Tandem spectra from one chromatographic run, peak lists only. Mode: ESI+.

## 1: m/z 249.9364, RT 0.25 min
104.1070|110
120.0198|104
129.0031|169
130.0042|491
132.0198|82
143.0191|97
144.0201|404
147.0138|311
148.0149|999
155.0188|62
156.0201|350
160.0150|270
162.0308|290
172.0153|167
174.0310|407
178.0257|208
186.0312|86
189.0243|104
190.0259|688
208.0362|91
222.0525|83
232.0370|69

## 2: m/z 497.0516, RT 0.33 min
154.9416|29
158.9964|45
170.9964|65
172.9535|55
177.0065|23
189.0065|40
196.9526|128
214.9635|346
219.0176|33
226.9642|96
232.9745|41
237.0285|33
238.9527|26
244.9733|128
256.9681|50
274.9746|81
298.9746|29
316.9875|999
334.9958|759
358.0119|45

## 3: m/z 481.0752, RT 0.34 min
155.0181|47
161.0296|21
173.0295|41
180.9745|51
185.0290|42
198.9861|424
203.0393|42
216.9965|69
221.0505|33
224.9908|30
228.9978|107
240.9965|126
252.9943|25
258.9985|95
263.0612|29
282.9967|67
301.0085|999
319.0185|378
342.0330|40

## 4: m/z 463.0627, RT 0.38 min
108.0384|68
138.8253|76
143.0186|93
155.0184|104
173.0301|120
198.9848|375
203.0409|69
221.0520|78
228.9920|68
240.9922|153
245.0507|209
259.0000|160
282.9991|320
301.0071|999
319.0185|280
334.9949|68
343.0276|196
372.0194|67
392.4592|62
463.0604|233

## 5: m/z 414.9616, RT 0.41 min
52.9722|50
83.0487|71
98.9755|75
124.0735|62
131.9682|67
158.9971|151
170.9974|91
172.9525|118
178.0582|81
189.0068|154
196.9519|122
214.9634|502
226.9624|153
244.9731|145
245.2261|68
256.9675|103
262.9856|63
274.9778|134
316.9869|999
334.9969|952

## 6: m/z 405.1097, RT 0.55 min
51.0631|45
170.0118|49
191.0587|450
209.0703|101
271.0162|999
289.0265|743

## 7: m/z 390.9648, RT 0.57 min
90.8914|39
149.0234|110
153.0545|39
157.0835|999
165.0547|41
175.8648|37
191.0584|42
292.9979|190
311.0081|96

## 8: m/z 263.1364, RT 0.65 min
87.0442|158
111.9975|48
142.9387|246
164.9201|546
166.0859|66
166.8357|55
231.0836|69
263.1357|999

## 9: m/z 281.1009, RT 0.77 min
181.0495|131
193.0852|60
201.0962|102
251.0922|227
263.0509|59
281.1011|999

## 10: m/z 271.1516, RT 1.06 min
73.0286|63
83.9853|55
125.0597|89
131.0984|56
139.0388|49
149.8546|49
151.0389|172
156.0108|53
197.0819|59
271.1516|999

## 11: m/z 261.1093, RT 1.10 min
86.0965|151
98.9754|323
99.0802|160
116.9857|480
134.9965|168
203.0592|269
215.0590|369
233.0687|269
243.0528|211
261.1086|999

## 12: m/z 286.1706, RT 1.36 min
53.9562|61
77.9535|55
78.1048|58
244.9739|166
268.1592|84
286.1703|999

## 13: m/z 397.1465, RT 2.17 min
185.0412|44
202.9324|29
205.0461|44
234.0849|70
235.0934|121
397.1434|999

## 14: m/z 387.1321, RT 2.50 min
89.0602|33
119.1066|38
138.0181|49
139.1113|42
151.0388|44
213.0432|297
231.0539|999
231.0769|61
247.0272|44
249.0656|346
249.0891|69
254.0705|53
260.0983|46
319.3293|39
387.1335|349

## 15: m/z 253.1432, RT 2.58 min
81.0701|206
93.0700|207
97.0650|159
99.0440|181
105.0699|147
107.0854|153
109.0648|369
119.0854|131
121.0649|839
127.0754|155
147.1168|248
157.1007|137
171.1167|250
175.1117|214
189.1275|234
193.1226|210
199.1118|401
207.1379|155
217.1225|999
235.0951|132
235.1328|528
253.1419|989

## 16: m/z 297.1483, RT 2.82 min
81.0701|165
99.0805|622
133.0642|52
149.0596|73
153.0914|57
195.0805|62
197.0596|77
199.0753|294
209.0958|67
211.0754|447
213.0909|178
219.0810|67
221.0950|46
223.0756|398
225.0909|106
237.0910|999
237.1282|40
250.0994|66
251.1067|129
261.1268|122
279.1378|798
297.1467|810

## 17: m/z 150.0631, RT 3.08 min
96.0523|19
105.0333|201
106.0366|687
150.0628|999

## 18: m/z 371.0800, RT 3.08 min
56.9653|43
105.0335|65
150.9841|85
160.9917|21
179.0015|147
194.9738|22
197.0122|999
212.9846|80
215.0227|399
220.0277|28
220.9893|32
239.0004|122
249.0426|24
265.0160|169
267.0541|428
283.0264|257
285.0646|126
371.0802|372

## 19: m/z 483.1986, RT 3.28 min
82.0283|37
82.8970|39
89.0596|83
95.0488|43
123.0416|55
133.0857|54
251.1250|105
259.0864|61
267.1210|87
293.1388|50
352.7461|60
483.1973|999

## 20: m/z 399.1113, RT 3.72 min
56.9653|38
179.0015|161
197.0122|999
211.0282|24
215.0228|406
220.0283|27
237.0430|36
295.0856|217
313.0958|73
399.1115|456

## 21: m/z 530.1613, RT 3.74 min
89.0598|65
95.0492|32
105.0335|331
128.9632|22
130.9789|32
133.0864|30
163.0754|999
235.0057|29
253.0163|88
293.0484|49
311.0584|192
316.0031|190
414.0721|51
491.7963|26

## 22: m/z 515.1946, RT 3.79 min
56.9653|27
131.0012|25
179.0014|113
189.0431|83
191.0589|145
197.0121|853
207.0540|25
209.0699|49
215.0226|342
237.0432|37
261.1106|50
277.0746|40
295.0852|999
313.0955|196
399.1105|152
417.1242|21
515.1889|60

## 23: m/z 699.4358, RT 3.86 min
81.0336|32
83.0495|23
89.0598|24
229.0747|156
247.0840|50
269.1057|82
333.1732|75
351.1845|139
369.1949|999
370.1982|29
387.2058|226
410.2229|22

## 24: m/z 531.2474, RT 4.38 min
147.0327|21
183.0317|26
189.0433|53
201.0433|288
207.0540|179
219.0542|999
225.0646|25
237.0645|155
242.0705|32
257.1050|22
261.1009|38
275.1168|69
285.0996|50
303.1115|669
321.1220|329
326.1280|28
373.1165|26
401.1116|44
429.1800|74
457.1745|151

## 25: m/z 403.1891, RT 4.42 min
149.0598|84
184.9999|459
203.0106|34
211.0155|57
229.0262|999
241.0624|108
285.0883|64
291.0629|32
347.1250|29

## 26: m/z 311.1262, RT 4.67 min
57.0704|59
61.0288|25
67.0545|25
71.0859|28
83.0855|27
93.0698|41
95.0853|49
99.0440|43
99.0804|27
106.9894|92
121.1011|25
142.9386|999
143.0105|184
152.9948|138
162.9791|124
180.9896|385
199.0003|27
199.0733|116
237.0513|24
275.2007|35
293.2108|108
311.1263|864

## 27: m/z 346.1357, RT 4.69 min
56.9653|138
136.9214|55
154.9321|215
172.9427|898
190.9533|999
195.9587|42
208.9648|46
213.9693|36
261.1735|32
323.1198|143
341.1307|649

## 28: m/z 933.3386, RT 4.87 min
105.0335|140
149.0598|728
172.9427|27
179.0012|95
197.0120|625
215.0224|332
220.0282|22
223.0285|107
241.0375|45
249.0438|26
267.0539|492
285.0643|122
327.0540|246
345.0639|90
347.0105|78
371.0801|515
389.0917|105
451.0368|583
469.0474|456
492.0676|25
619.2246|999
620.2271|23

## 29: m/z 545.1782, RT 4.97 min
53.9731|56
61.0034|61
69.8856|62
71.0493|64
79.0907|69
85.1170|60
87.8991|60
89.0603|97
179.0678|297
231.0626|114
233.0766|85
259.0345|384
296.1817|76
315.0967|813
471.1744|174
545.1803|999

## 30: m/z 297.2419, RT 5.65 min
57.0704|319
67.0546|350
69.0702|119
71.0858|153
81.0701|578
83.0857|106
93.0700|110
95.0855|537
97.1012|87
107.0856|119
109.1012|389
121.1012|136
123.1168|231
127.1117|139
135.1167|140
169.1223|714
169.1584|110
183.1379|515
251.2364|112
261.2206|79
279.2318|293
297.2401|999

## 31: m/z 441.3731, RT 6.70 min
69.0703|250
81.0700|483
83.0857|248
95.0856|999
107.0857|412
109.1013|800
111.1167|314
119.0856|465
121.1013|557
123.1168|490
133.1012|350
135.1169|247
149.1323|381
161.1327|261
163.1483|307
173.1321|332
175.1483|327
189.1637|330
199.1478|260
231.2108|407
405.3528|390
423.3695|323

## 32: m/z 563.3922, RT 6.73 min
124.0495|129
165.0884|150
207.1001|154
207.1356|999
249.1456|118
251.1253|170
266.1492|43
267.1564|149
298.1398|20
337.2360|29

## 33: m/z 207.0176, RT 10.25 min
115.9640|999
116.9718|56
133.9746|416
156.9907|69
165.9909|81
184.0015|150

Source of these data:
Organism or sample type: Homo sapiens
MS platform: Q Exactive
Treatment: bacteriophage therapy with antibiotics
Time: day 35
Method: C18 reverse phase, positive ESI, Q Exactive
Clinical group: Staphylococcus aureus device infection
Extract: ethanol-water (1:1)
Material: nasal cavity swab
Title: Bacteriophage
